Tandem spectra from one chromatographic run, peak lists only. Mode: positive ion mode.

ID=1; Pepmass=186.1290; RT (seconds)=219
           No.      ProductMz  abundance (%)
--------------------------------------------
             1       186.1286             35
             2       182.1245             10
             3       181.9482             24
             4       181.1269            100
             5       175.0445             10
             6       164.1139             10
             7       163.1153             95
             8       153.9607             11
             9       136.9522             12
            10        79.0194             14

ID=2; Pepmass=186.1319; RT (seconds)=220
           No.      ProductMz  abundance (%)
--------------------------------------------
             1       182.1306             14
             2       181.9497              9
             3       181.1247            100
             4       164.1195             15
             5       163.1184             31
             6       161.9692             15
             7       161.0964             11
             8       155.9711             10
             9       127.0935             14
            10        75.0238             16

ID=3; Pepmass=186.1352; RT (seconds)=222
           No.      ProductMz  abundance (%)
--------------------------------------------
             1       182.1110              8
             2       181.9520             11
             3       181.1261             80
             4       164.1180             19
             5       163.1157            100
             6       146.1018              7
             7       145.1046              7
             8       128.9497              9
             9       107.0462              7
            10        93.0338              6

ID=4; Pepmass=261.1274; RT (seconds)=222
           No.      ProductMz  abundance (%)
--------------------------------------------
             1       261.1311            100
             2       255.0896             15
             3       242.8705              8
             4       239.0279             12
             5       207.1727             16
             6       199.0037             11
             7       173.1012              7
             8       167.0585              7
             9       147.0608              7
            10        84.9565              8

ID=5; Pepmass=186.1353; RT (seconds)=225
           No.      ProductMz  abundance (%)
--------------------------------------------
             1       186.1321             22
             2       182.1228             10
             3       181.1262             70
             4       169.1184              8
             5       163.1146            100
             6       161.9754             10
             7       145.1034             12
             8       127.0877             14
             9        83.0854              8
            10        79.0204             13

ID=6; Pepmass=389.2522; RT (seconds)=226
           No.      ProductMz  abundance (%)
--------------------------------------------
             1       389.2537            100
             2       387.2326             40
             3       360.0103              5
             4       359.7343              5
             5       355.3900              5
             6       351.0467              5
             7       341.0983              5
             8       318.0543              5
             9       195.0203              4
            10       151.9832              5

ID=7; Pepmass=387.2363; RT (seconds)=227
           No.      ProductMz  abundance (%)
--------------------------------------------
             1       387.2342            100
             2       369.2032              7
             3       368.2679             11
             4       359.2671              7
             5       356.0243              7
             6       346.1839              9
             7       277.0616              7
             8       264.1442              7
             9       234.9585              7
            10       109.0410             12

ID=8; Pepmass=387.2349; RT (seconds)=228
           No.      ProductMz  abundance (%)
--------------------------------------------
             1       387.2372            100
             2       385.2927             12
             3       363.9862              7
             4       356.9996             10
             5       355.2258              6
             6       353.6623             10
             7       260.9004              7
             8       243.0420              7
             9       196.8595              7
            10       154.0205             11

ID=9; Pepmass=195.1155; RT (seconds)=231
           No.      ProductMz  abundance (%)
--------------------------------------------
             1       195.1166            100
             2       170.9446              7
             3       139.0522              7
             4       135.0581             11
             5       135.0400             19
             6       125.0336              8
             7       107.0692              7
             8        90.0368              9
             9        89.0603             15
            10        79.0527              6

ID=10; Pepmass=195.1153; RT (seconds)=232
           No.      ProductMz  abundance (%)
--------------------------------------------
             1       195.1142            100
             2       189.9529              4
             3       135.0459             13
             4       134.0111              5
             5       133.0813              4
             6       126.0207              4
             7       125.0350             10
             8       121.0420             11
             9        97.0271              3
            10        89.0599             10

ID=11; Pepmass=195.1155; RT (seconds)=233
           No.      ProductMz  abundance (%)
--------------------------------------------
             1       195.1160            100
             2       184.1024              7
             3       183.0982              7
             4       159.1237              7
             5       135.0465             10
             6       133.0861             12
             7       126.0429              5
             8       125.0372             14
             9       117.0364              8
            10       108.9535              7

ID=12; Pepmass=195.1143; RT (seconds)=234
           No.      ProductMz  abundance (%)
--------------------------------------------
             1       195.1157            100
             2       177.1052             12
             3       170.9737             17
             4       151.0509              8
             5       135.0410             13
             6       133.0873             16
             7       127.0513              9
             8       125.0769             10
             9       107.0498              7
            10        89.0616             16

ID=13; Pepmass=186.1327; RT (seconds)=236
           No.      ProductMz  abundance (%)
--------------------------------------------
             1       186.1302             19
             2       181.1235             77
             3       177.0291             10
             4       164.1200             16
             5       163.1136            100
             6       145.1064             12
             7       128.1009              9
             8       105.9249              8
             9        83.0866              9
            10        75.0298              7

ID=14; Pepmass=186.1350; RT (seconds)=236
           No.      ProductMz  abundance (%)
--------------------------------------------
             1       186.1319             25
             2       182.1293             10
             3       181.9533             11
             4       181.1254             94
             5       164.1129              9
             6       163.1153            100
             7       145.1059             27
             8        97.0306              7
             9        93.0353              7
            10        75.0258             12

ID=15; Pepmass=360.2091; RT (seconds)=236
           No.      ProductMz  abundance (%)
--------------------------------------------
             1       339.2155             59
             2       330.9407             46
             3       314.8946             63
             4       313.1934            100
             5       312.9850             45
             6       306.0097             54
             7       247.9359             57
             8       203.0165             61
             9       176.0243             46
            10       143.9820             46

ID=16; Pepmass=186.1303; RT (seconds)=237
           No.      ProductMz  abundance (%)
--------------------------------------------
             1       186.1311             19
             2       181.1246             74
             3       164.1193             16
             4       163.1161            100
             5       153.0966              9
             6       145.1088             22
             7       127.0966             10
             8       124.0875              9
             9        93.0350             12
            10        75.0254             18

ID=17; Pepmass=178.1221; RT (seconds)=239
           No.      ProductMz  abundance (%)
--------------------------------------------
             1       178.1244            100
             2       172.9542             13
             3       172.8048             10
             4       171.9502             10
             5       155.9769             16
             6       132.1059              5
             7       131.0836              5
             8       119.0489             19
             9       108.0443              5
            10        91.0537             11

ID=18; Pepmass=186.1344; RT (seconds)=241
           No.      ProductMz  abundance (%)
--------------------------------------------
             1       181.1273             90
             2       164.1169             23
             3       163.1166            100
             4       145.1022             17
             5       133.0471              6
             6       125.0605              6
             7        97.0318              6
             8        93.0364             17
             9        79.0202             11
            10        75.0236              8

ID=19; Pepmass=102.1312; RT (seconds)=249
           No.      ProductMz  abundance (%)
--------------------------------------------
             1       102.1275            100
             2        97.0273             37

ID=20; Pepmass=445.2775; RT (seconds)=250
           No.      ProductMz  abundance (%)
--------------------------------------------
             1       445.2791            100
             2       435.9692             10
             3       422.9759              8
             4       375.2496              8
             5       359.2084             10
             6       316.9529              9
             7       297.1741              8
             8       249.1130              8
             9       229.1179              8
            10       129.0219             10

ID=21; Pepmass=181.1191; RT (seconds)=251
           No.      ProductMz  abundance (%)
--------------------------------------------
             1       181.1219            100
             2       177.9813              6
             3       154.9418              6
             4       135.1133              9
             5       118.9429              9
             6       113.0568              5
             7       105.0405             11
             8        97.9287              5
             9        93.0771             10

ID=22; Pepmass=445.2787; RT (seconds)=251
           No.      ProductMz  abundance (%)
--------------------------------------------
             1       445.2759            100
             2       419.8452             10
             3       372.9602              9
             4       363.3495              7
             5       357.2261              7
             6       258.9138              9
             7       249.1196             10
             8       173.0742              9
             9       172.9149              7
            10       133.9642              7

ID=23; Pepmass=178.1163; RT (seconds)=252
           No.      ProductMz  abundance (%)
--------------------------------------------
             1       172.9532             18
             2       137.0967             12
             3       120.0528             16
             4       119.0492            100

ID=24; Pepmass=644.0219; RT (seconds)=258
           No.      ProductMz  abundance (%)
--------------------------------------------
             1       641.0005            100
             2       550.0087             67
             3       544.9460             54
             4       534.9958             69
             5       432.1545             58
             6       412.7820             56
             7       256.0876             56
             8       245.0997             56
             9       197.0269             69
            10       151.9735             85

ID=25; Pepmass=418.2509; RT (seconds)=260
           No.      ProductMz  abundance (%)
--------------------------------------------
             1       418.2524            100
             2       371.2318             50
             3       371.2002             13
             4       316.9659             12
             5       314.1985             13
             6       272.0627             12
             7       242.2888             12
             8       203.0420             11
             9       182.2282             11
            10       124.0874             14

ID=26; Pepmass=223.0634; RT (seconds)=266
           No.      ProductMz  abundance (%)
--------------------------------------------
             1       223.0653            100
             2       209.0115             12
             3       205.1989             14
             4       199.9888             14
             5       191.0033             15
             6       136.0461             16
             7       126.0906             12
             8       120.9915             23
             9        91.0556             15
            10        85.1036             17

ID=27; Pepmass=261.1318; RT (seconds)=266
           No.      ProductMz  abundance (%)
--------------------------------------------
             1       261.1345            100
             2       256.8506              4
             3       250.9445              7
             4       215.0258              6
             5       204.0790              8
             6       161.9887              9
             7       152.9837              8

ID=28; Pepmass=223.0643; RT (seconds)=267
           No.      ProductMz  abundance (%)
--------------------------------------------
             1       223.0625            100
             2       214.9818             18
             3       205.1932             17
             4       177.9843             18
             5       164.9235             17
             6       133.0665             27
             7       127.0065             21
             8       112.0844             19
             9        95.0515             16
            10        91.0540             17

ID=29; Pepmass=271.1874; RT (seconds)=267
           No.      ProductMz  abundance (%)
--------------------------------------------
             1       271.1914            100
             2       264.8841              7
             3       253.1819              9
             4       245.9341              6
             5       209.0094              6
             6       140.1416              5
             7       139.0739              5
             8       107.0860             12

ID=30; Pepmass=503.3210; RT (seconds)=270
           No.      ProductMz  abundance (%)
--------------------------------------------
             1       503.3161            100
             2       489.0644              6
             3       461.1329              6
             4       456.9910              5
             5       422.8495              6
             6       359.2765              6
             7       260.0046              4
             8       173.1206              7
             9       133.9731              6
            10       118.0023              6

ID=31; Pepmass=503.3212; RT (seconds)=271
           No.      ProductMz  abundance (%)
--------------------------------------------
             1       503.3186            100
             2       484.3629              4
             3       444.9754              4
             4       441.0052              5
             5       405.0537              4
             6       391.1765              4
             7       291.2115              5
             8       173.0567              5
             9       131.1261              6
            10        89.0577              4

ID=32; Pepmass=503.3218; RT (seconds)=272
           No.      ProductMz  abundance (%)
--------------------------------------------
             1       503.3230            100
             2       484.4300              6
             3       441.0476              8
             4       350.6981              7
             5       307.1696              5
             6       273.7979              5
             7       233.1645              5
             8       209.0383              5
             9       207.0611              8
            10       117.0699              6

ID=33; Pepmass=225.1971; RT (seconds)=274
           No.      ProductMz  abundance (%)
--------------------------------------------
             1       225.1985            100
             2       219.8933              9
             3       207.9510             10
             4       201.0044              9
             5       197.1171              9
             6       192.0859             11
             7       178.9943             10
             8       166.0597              9
             9       165.0599             12
            10       152.9574             10

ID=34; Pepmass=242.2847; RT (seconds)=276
           No.      ProductMz  abundance (%)
--------------------------------------------
             1       242.2872            100
             2       231.9831              8
             3       215.0069              7
             4       185.0359             10
             5       184.9568              7
             6       143.1609              9
             7       125.0910              9
             8       121.1044              7
             9       113.0961             11
            10        85.1018              7

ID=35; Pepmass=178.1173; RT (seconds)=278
           No.      ProductMz  abundance (%)
--------------------------------------------
             1       157.1632             13
             2       155.0839             29
             3       155.0011             14
             4       153.9401             19
             5       119.0490            100

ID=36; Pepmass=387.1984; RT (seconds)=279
           No.      ProductMz  abundance (%)
--------------------------------------------
             1       387.2002            100
             2       367.0229              2
             3       342.2032              5
             4       341.1947             11
             5       315.1458              2
             6       283.1510              2
             7       266.8976              2
             8       266.1122              2
             9       254.9293              2
            10       242.9243              2

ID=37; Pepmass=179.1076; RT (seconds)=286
           No.      ProductMz  abundance (%)
--------------------------------------------
             1       179.1115            100
             2       161.0065             19
             3       157.0621             13
             4       121.0538             16
             5       119.0513             94
             6       118.0754              8
             7        91.0544              9
             8        88.9463             15
             9        83.0491             16

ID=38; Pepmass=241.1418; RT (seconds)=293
           No.      ProductMz  abundance (%)
--------------------------------------------
             1       241.1404            100
             2       205.1011              8
             3       189.0460             12
             4       178.1309              6
             5       173.0714             12
             6       157.9747              9
             7       139.1032             13
             8       123.0810              7
             9        96.0342             16

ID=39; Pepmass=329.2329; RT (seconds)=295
           No.      ProductMz  abundance (%)
--------------------------------------------
             1       327.3185             58
             2       327.2132             51
             3       286.2835             44
             4       254.8891             56
             5       253.0026             53
             6       212.7995             49
             7       148.0866             53
             8       137.1337             47
             9       113.0277             42
            10        98.9826            100

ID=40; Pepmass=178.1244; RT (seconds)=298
           No.      ProductMz  abundance (%)
--------------------------------------------
             1       178.1226            100
             2       153.9419              6
             3       149.0277             11
             4       119.0482             17

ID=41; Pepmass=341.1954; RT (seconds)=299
           No.      ProductMz  abundance (%)
--------------------------------------------
             1       341.1941            100
             2       296.1919             14
             3       295.1947             14
             4       290.8515             10
             5       277.2180             11
             6       253.1265             11
             7       247.2391             13
             8       207.1471             11
             9       137.0319             11
            10       119.0885             10

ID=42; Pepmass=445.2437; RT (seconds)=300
           No.      ProductMz  abundance (%)
--------------------------------------------
             1       445.2438            100
             2       425.1294              4
             3       417.2338              4
             4       400.2416             11
             5       399.2299             11
             6       355.9124              5
             7       341.1985              9
             8       165.0635              4
             9       152.0861              7
            10       100.1091              5

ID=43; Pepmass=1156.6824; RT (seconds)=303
           No.      ProductMz  abundance (%)
--------------------------------------------
             1      1156.6859            100
             2       946.5262             11
             3       945.5186             13
             4       858.4896             13
             5       669.4262             16
             6       556.3342             20
             7       538.3226             18
             8       425.2415             15
             9       327.1643             14
            10       212.1643             23

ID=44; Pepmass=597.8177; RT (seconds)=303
           No.      ProductMz  abundance (%)
--------------------------------------------
             1       597.8182             47
             2       510.2882              7
             3       468.7424             17
             4       430.2320              7
             5       349.2541             11
             6       291.2158             20
             7       233.1748             53
             8       175.1326             64
             9       151.0823             11
            10       117.0907            100

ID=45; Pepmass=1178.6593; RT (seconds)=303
           No.      ProductMz  abundance (%)
--------------------------------------------
             1      1178.6667            100
             2      1176.1537              9
             3      1118.9287              8
             4      1066.5675              8
             5      1063.1833              9
             6      1015.4785              8
             7       859.0036              9
             8       330.0710              8
             9       206.1090              7
            10       184.0232              7

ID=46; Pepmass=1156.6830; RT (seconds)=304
           No.      ProductMz  abundance (%)
--------------------------------------------
             1      1156.6875            100
             2       946.5408              9
             3       945.5270             16
             4       669.4249             16
             5       556.3350              9
             6       538.3245             21
             7       443.2532             11
             8       425.2401             17
             9       232.0928             10
            10       184.1725              9

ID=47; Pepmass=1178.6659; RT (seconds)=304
           No.      ProductMz  abundance (%)
--------------------------------------------
             1      1178.6648            100
             2      1177.0360             12
             3      1161.6440              9
             4      1149.3771             11
             5      1065.5902             10
             6       909.1050             10
             7       826.5139              9
             8       595.3586             10
             9       349.1976              9
            10       173.1353              8

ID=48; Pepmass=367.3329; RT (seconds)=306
           No.      ProductMz  abundance (%)
--------------------------------------------
             1       367.3346            100
             2       365.2764              5
             3       349.3208             11
             4       343.1881              6
             5       283.1437              5
             6       273.2296              6
             7       246.9346              5
             8       184.1704             20
             9       183.1815             14
            10       139.0440              5

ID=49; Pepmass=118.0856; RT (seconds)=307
           No.      ProductMz  abundance (%)
--------------------------------------------
             1       118.0859            100
             2        76.9289              7

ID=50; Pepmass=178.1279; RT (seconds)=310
           No.      ProductMz  abundance (%)
--------------------------------------------
             1       155.9739             23
             2       132.9561             36
             3       120.0452             28
             4       119.0546             67
             5        91.0530            100

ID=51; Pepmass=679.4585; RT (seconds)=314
           No.      ProductMz  abundance (%)
--------------------------------------------
             1       679.4583            100
             2       640.8044              8
             3       563.5524             11
             4       383.2020              7
             5       359.2129              9
             6       358.0105              7
             7       356.9221              8
             8       303.1915              6
             9       252.0999              6
            10       236.9165              6

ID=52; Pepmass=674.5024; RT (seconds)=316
           No.      ProductMz  abundance (%)
--------------------------------------------
             1       674.5123            100
             2       657.4784             12
             3       465.3360             14
             4       427.0404             12
             5       319.0616             16
             6       233.1752             15
             7       175.1300             21
             8       118.0978             30
             9       117.0902             42
            10       115.1116             13

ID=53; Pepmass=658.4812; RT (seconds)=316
           No.      ProductMz  abundance (%)
--------------------------------------------
             1       658.4747             17
             2       407.2911             10
             3       367.2765             11
             4       349.2573             16
             5       291.2212             11
             6       251.1906              9
             7       233.1733             42
             8       175.1316             65
             9       117.0908            100
            10       115.0732             17

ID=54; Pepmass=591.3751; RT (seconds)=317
           No.      ProductMz  abundance (%)
--------------------------------------------
             1       591.3727            100
             2       546.3467             10
             3       541.2023             12
             4       446.2816             13
             5       445.2670             14
             6       440.7335             13
             7       400.2220             10
             8       188.0369             10
             9       156.9806             10
            10       134.0195             12

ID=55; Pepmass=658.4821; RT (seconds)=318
           No.      ProductMz  abundance (%)
--------------------------------------------
             1       658.4858              8
             2       407.2992              9
             3       367.2622              7
             4       349.2579             11
             5       291.2146             26
             6       234.1779             13
             7       233.1760             35
             8       175.1328             82
             9       118.0953              8
            10       117.0910            100

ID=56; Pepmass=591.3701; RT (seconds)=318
           No.      ProductMz  abundance (%)
--------------------------------------------
             1       591.3699            100
             2       585.0559              5
             3       546.3654              5
             4       545.3666             12
             5       487.3483              9
             6       425.8863              6
             7       357.0114              5
             8       251.0813              5
             9       249.1372              5
            10       245.9655              6

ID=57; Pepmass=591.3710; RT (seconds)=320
           No.      ProductMz  abundance (%)
--------------------------------------------
             1       591.3717            100
             2       588.8060              2
             3       552.8082              2
             4       548.7443              3
             5       547.0273              3
             6       545.3718              4
             7       544.1888              2
             8       445.2767              3
             9       357.9451              3
            10       172.0687              2

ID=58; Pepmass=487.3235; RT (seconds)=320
           No.      ProductMz  abundance (%)
--------------------------------------------
             1       487.3232            100
             2       451.0584              7
             3       445.2772             14
             4       441.2147              9
             5       365.2065              7
             6       347.1603             10
             7       329.0897              7
             8       295.1978              8
             9       275.2113              7
            10       235.0106             11

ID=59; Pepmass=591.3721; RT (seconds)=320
           No.      ProductMz  abundance (%)
--------------------------------------------
             1       591.3710            100
             2       551.0261              2
             3       545.3734              6
             4       530.9454              2
             5       529.1343              2
             6       507.1336              2
             7       500.7225              3
             8       487.3139              3
             9       256.1882              3
            10       176.1353              3

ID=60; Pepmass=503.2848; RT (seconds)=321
           No.      ProductMz  abundance (%)
--------------------------------------------
             1       503.2823            100
             2       501.3464              5
             3       501.3176              5
             4       479.4548              7
             5       459.1663              5
             6       458.2922              5
             7       457.2776             10
             8       367.8266              5
             9       258.1562              7
            10        87.0438              5

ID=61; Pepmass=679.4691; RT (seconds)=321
           No.      ProductMz  abundance (%)
--------------------------------------------
             1       679.4612            100
             2       677.8492              2
             3       602.2396              1
             4       459.6963              2
             5       358.3216              1
             6       347.9683              1
             7       312.2168              2
             8       264.0301              2
             9       239.0401              2
            10       151.9777              1

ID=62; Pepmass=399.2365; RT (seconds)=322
           No.      ProductMz  abundance (%)
--------------------------------------------
             1       399.2351            100
             2       379.3121             12
             3       367.0045              8
             4       356.9332              7
             5       353.2184             10
             6       279.1460              7
             7       246.9254             12
             8       221.1500              7
             9       187.1026              8
            10       153.1250              8

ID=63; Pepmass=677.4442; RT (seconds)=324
           No.      ProductMz  abundance (%)
--------------------------------------------
             1       677.4521            100
             2       674.5229             13
             3       589.1452             22
             4       449.8782             13
             5       440.9663             12
             6       440.2062             17
             7       234.1768             18
             8       217.1439             19
             9       175.1301             14
            10       174.1387             13

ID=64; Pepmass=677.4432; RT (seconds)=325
           No.      ProductMz  abundance (%)
--------------------------------------------
             1       677.4511            100
             2       674.5229             11
             3       621.4195              9
             4       617.2255              7
             5       583.2440              7
             6       538.0700              7
             7       449.5431              8
             8       361.9510              8
             9       151.9241              7
            10        99.0839             11

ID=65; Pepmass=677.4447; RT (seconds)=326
           No.      ProductMz  abundance (%)
--------------------------------------------
             1       677.4447            100
             2       657.4620              4
             3       634.1078              5
             4       623.4559              5
             5       595.0390              5
             6       449.1572              5
             7       175.1258              6
             8       173.1352              4
             9       160.9571              4
            10       135.1017              5

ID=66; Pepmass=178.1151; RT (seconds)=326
           No.      ProductMz  abundance (%)
--------------------------------------------
             1       165.9861             17
             2       120.0532             14
             3       119.0505            100

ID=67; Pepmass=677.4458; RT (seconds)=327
           No.      ProductMz  abundance (%)
--------------------------------------------
             1       677.4433            100
             2       675.5128              4
             3       675.3862              5
             4       621.0294              4
             5       617.9786              4
             6       535.5184              5
             7       429.4268              4
             8       403.0219              4
             9       221.0336              4
            10       191.0452              4

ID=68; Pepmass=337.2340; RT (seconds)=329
           No.      ProductMz  abundance (%)
--------------------------------------------
             1       335.2214             90
             2       335.1544            100
             3       295.1310             85
             4       291.9749             92
             5       287.1452             97
             6       276.2115             69
             7       157.0191             69
             8       151.0965             79
             9       141.0936             87
            10       123.0780             82

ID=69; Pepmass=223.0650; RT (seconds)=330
           No.      ProductMz  abundance (%)
--------------------------------------------
             1       223.0618            100
             2       210.0161             44
             3       207.0335             39
             4       178.1218             37
             5       165.0548             79
             6       155.9706             57
             7       149.1349             36
             8       135.0554             67
             9       123.1134             37
            10        89.0443             49

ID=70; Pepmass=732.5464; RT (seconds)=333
           No.      ProductMz  abundance (%)
--------------------------------------------
             1       732.5541            100
             2       716.5061             10
             3       715.5212             13
             4       659.5571             11
             5       592.9843             13
             6       524.9582             12
             7       514.3410             11
             8       357.2468             17
             9       175.1342             27
            10       117.0866             14

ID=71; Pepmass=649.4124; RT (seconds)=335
           No.      ProductMz  abundance (%)
--------------------------------------------
             1       649.4125            100
             2       579.0649              7
             3       450.0401              6
             4       395.1037              8
             5       389.2495             10
             6       339.2465              7
             7       321.1583             11
             8       311.2959              9
             9       264.0148              6
            10       161.0082              7

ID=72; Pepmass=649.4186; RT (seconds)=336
           No.      ProductMz  abundance (%)
--------------------------------------------
             1       649.4133            100
             2       618.0323              3
             3       603.4671              4
             4       603.4061             13
             5       601.3913              3
             6       319.2101              3
             7       239.0424              3
             8       131.0865              3
             9       117.0885              4
            10        87.0455              3

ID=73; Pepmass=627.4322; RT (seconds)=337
           No.      ProductMz  abundance (%)
--------------------------------------------
             1       625.2555             18
             2       625.0291             23
             3       624.0339            100
             4       542.0109              7
             5       353.9583              8
             6       310.9524              6
             7       243.9468             11
             8       208.9544              5
             9       203.1281              8
            10        87.0445             36

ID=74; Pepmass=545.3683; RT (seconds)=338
           No.      ProductMz  abundance (%)
--------------------------------------------
             1       545.3660            100
             2       511.0229              8
             3       505.3470              7
             4       503.3263              9
             5       494.0131              8
             6       381.2331              9
             7       285.1878              6
             8       199.1716              6
             9       151.9806              6
            10       130.1597             11

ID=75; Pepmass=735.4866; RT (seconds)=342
           No.      ProductMz  abundance (%)
--------------------------------------------
             1       735.4876            100
             2       732.5486              8
             3       617.0757              8
             4       404.2117              7
             5       385.2205              9
             6       317.1959              7
             7       315.1565              7
             8       169.0213              7
             9       116.9219              7
            10        99.0802              9

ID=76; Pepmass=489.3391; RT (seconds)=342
           No.      ProductMz  abundance (%)
--------------------------------------------
             1       489.3426            100
             2       487.3302              9
             3       437.1824              6
             4       401.1813              6
             5       287.0875              6
             6       269.2072              5
             7       249.1245             10
             8       242.2976             11
             9       231.1001             10
            10       133.1004              9

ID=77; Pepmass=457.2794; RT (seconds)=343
           No.      ProductMz  abundance (%)
--------------------------------------------
             1       457.2813            100
             2       422.0832             11
             3       412.2822              7
             4       411.2796              7
             5       315.2860              7
             6       311.1758             10
             7       284.2249              8
             8       281.1576              7
             9       203.1232              8
            10       102.1298              8

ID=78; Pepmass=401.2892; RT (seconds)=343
           No.      ProductMz  abundance (%)
--------------------------------------------
             1       401.2885            100
             2       399.2729              6
             3       399.1790              3
             4       397.9593              4
             5       376.9996              4
             6       289.2356              3
             7       265.9446              4
             8       149.9835              4
             9       133.9727              9
            10       115.9592              3

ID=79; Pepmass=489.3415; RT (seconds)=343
           No.      ProductMz  abundance (%)
--------------------------------------------
             1       489.3409            100
             2       486.3224              9
             3       448.9570             10
             4       441.0531              7
             5       406.0457              8
             6       367.2377              7
             7       356.9837              9
             8       291.0457              9
             9       142.9479             10
            10        86.0967             10

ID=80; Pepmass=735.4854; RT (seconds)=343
           No.      ProductMz  abundance (%)
--------------------------------------------
             1       735.4897            100
             2       733.2106              7
             3       622.0333              6
             4       528.2355              9
             5       334.0282              7
             6       303.0198              6
             7       271.1560              6
             8       252.0148              7
             9       203.1045              5
            10       118.0832              7

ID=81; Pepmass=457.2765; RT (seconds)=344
           No.      ProductMz  abundance (%)
--------------------------------------------
             1       457.2810            100
             2       455.2055              9
             3       441.9658              8
             4       435.5266              7
             5       387.1638              7
             6       314.2712              7
             7       297.0515              9
             8       231.9109              8
             9       211.0389              7
            10       184.9830              7

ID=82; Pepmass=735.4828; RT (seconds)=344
           No.      ProductMz  abundance (%)
--------------------------------------------
             1       735.4866            100
             2       634.8208             11
             3       563.0252              8
             4       355.2392             10
             5       305.1180              8
             6       283.1776             12
             7       233.1752              9
             8       177.1119              8
             9       167.9361             11
            10       115.0799             10

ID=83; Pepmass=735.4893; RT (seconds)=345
           No.      ProductMz  abundance (%)
--------------------------------------------
             1       735.4894            100
             2       693.9529             14
             3       675.0120             12
             4       664.9893              9
             5       654.3965              7
             6       394.2986              8
             7       337.2364              7
             8       314.1870              7
             9       279.0951              9
            10       263.1609              8

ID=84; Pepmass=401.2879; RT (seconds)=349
           No.      ProductMz  abundance (%)
--------------------------------------------
             1       401.2902            100
             2       399.2572             14
             3       357.0081              9
             4       299.7213              8
             5       299.1708             12
             6       266.8826              9
             7       261.0929             12
             8       245.9423              8
             9       145.0533             11
            10       104.0681             10

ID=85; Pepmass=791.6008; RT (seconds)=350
           No.      ProductMz  abundance (%)
--------------------------------------------
             1       791.5967            100
             2       773.4861             36
             3       741.9929             31
             4       706.2530             34
             5       650.2747             36
             6       330.2458             31
             7       228.0841             34
             8       189.1095             49
             9       175.1305             50
            10       117.0893             66

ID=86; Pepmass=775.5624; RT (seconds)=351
           No.      ProductMz  abundance (%)
--------------------------------------------
             1       773.5627             20
             2       407.2997             20
             3       349.2654             14
             4       292.2285              8
             5       291.2090              9
             6       234.1774             14
             7       233.1743             60
             8       175.1321             57
             9       135.1003             17
            10       117.0909            100

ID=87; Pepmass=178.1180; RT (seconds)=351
           No.      ProductMz  abundance (%)
--------------------------------------------
             1       166.9087             24
             2       119.0495            100
             3        91.0527             72
             4        81.0688             26

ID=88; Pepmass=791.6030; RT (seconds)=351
           No.      ProductMz  abundance (%)
--------------------------------------------
             1       773.5507             49
             2       719.3641             48
             3       598.1242             44
             4       568.3047             35
             5       448.1171             51
             6       291.2193             62
             7       234.1754             33
             8       233.1745             54
             9       175.1381             91
            10       117.0912            100

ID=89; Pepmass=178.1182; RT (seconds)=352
           No.      ProductMz  abundance (%)
--------------------------------------------
             1       167.9831             12
             2       146.9588              9
             3       119.0500            100
             4       109.1025             10
             5        91.0529             12

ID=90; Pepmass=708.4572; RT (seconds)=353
           No.      ProductMz  abundance (%)
--------------------------------------------
             1       708.4614            100
             2       662.4797             12
             3       661.4401             18
             4       468.3763              9
             5       429.8539              9
             6       415.0576              9
             7       412.9919             12
             8       181.0501             11
             9       176.1526             15
            10       166.0053             11

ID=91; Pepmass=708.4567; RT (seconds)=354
           No.      ProductMz  abundance (%)
--------------------------------------------
             1       708.4558            100
             2       706.8439             16
             3       661.4492             16
             4       656.5987             10
             5       590.2447              9
             6       437.0953              9
             7       378.2639              9
             8       281.0949              8
             9       233.1763              8
            10       126.1034             11

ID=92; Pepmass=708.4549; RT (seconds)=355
           No.      ProductMz  abundance (%)
--------------------------------------------
             1       708.4613            100
             2       662.4624             36
             3       661.4534             32
             4       603.4202             23
             5       454.1812             35
             6       287.1644             21
             7       272.2112             28
             8       210.1452             20
             9       149.0949             21
            10        80.9473             21

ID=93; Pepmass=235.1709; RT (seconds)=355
           No.      ProductMz  abundance (%)
--------------------------------------------
             1       235.1724            100
             2       223.1421              7
             3       219.1355              5
             4       179.1021              6
             5       165.1639             12

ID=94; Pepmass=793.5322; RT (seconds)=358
           No.      ProductMz  abundance (%)
--------------------------------------------
             1       793.5236            100
             2       791.6322             12
             3       746.9518              8
             4       717.5114              7
             5       694.9358             10
             6       532.7771             10
             7       379.6700              7
             8       375.2245              7
             9       178.1198              9
            10       173.1328              7

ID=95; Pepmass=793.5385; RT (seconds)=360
           No.      ProductMz  abundance (%)
--------------------------------------------
             1       793.5305            100
             2       791.5892              9
             3       790.4296              8
             4       779.3248             10
             5       748.1020             11
             6       711.0563              9
             7       695.1612             10
             8       408.3152             12
             9       344.2288              8
            10       201.0127              9

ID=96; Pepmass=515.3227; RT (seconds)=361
           No.      ProductMz  abundance (%)
--------------------------------------------
             1       515.3221            100
             2       513.3754              7
             3       513.3154              8
             4       513.2549              8
             5       487.2302              9
             6       469.3177             15
             7       455.1002              8
             8       258.1792              7
             9       199.9371              8
            10       129.0336              6

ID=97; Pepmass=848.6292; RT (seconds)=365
           No.      ProductMz  abundance (%)
--------------------------------------------
             1       848.6205            100
             2       843.6124             20
             3       799.0617             20
             4       505.3947             23
             5       408.3096             27
             6       392.3911             26
             7       349.2606             33
             8       239.1612             22
             9       193.0049             23
            10       117.0905             34

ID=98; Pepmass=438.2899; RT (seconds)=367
           No.      ProductMz  abundance (%)
--------------------------------------------
             1       438.2926            100
             2       436.3741              5
             3       436.3132              7
             4       303.1054              5
             5       267.8716              9
             6       263.1452              9
             7       255.1608              4
             8       242.9755              6
             9       154.9824              6
            10       139.0690              6

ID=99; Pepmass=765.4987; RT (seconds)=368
           No.      ProductMz  abundance (%)
--------------------------------------------
             1       765.5046            100
             2       670.3741              8
             3       407.0186             13
             4       389.2529              9
             5       311.2458             10
             6       233.0364              9
             7       211.1386              8
             8       177.1174              8
             9       133.0832             11
            10       131.9719             11

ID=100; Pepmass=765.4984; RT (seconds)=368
           No.      ProductMz  abundance (%)
--------------------------------------------
             1       765.4926            100
             2       747.0243              7
             3       521.0104              6
             4       425.2475              7
             5       424.4214              7
             6       421.2304              6
             7       308.0875              8
             8       223.0671              7
             9       150.9699              6
            10       119.0886              7

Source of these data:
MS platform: maXis
Study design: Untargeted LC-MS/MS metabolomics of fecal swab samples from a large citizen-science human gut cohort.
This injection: run type: blank
Study: AmericanGut3K dataset
Tags: Fecal
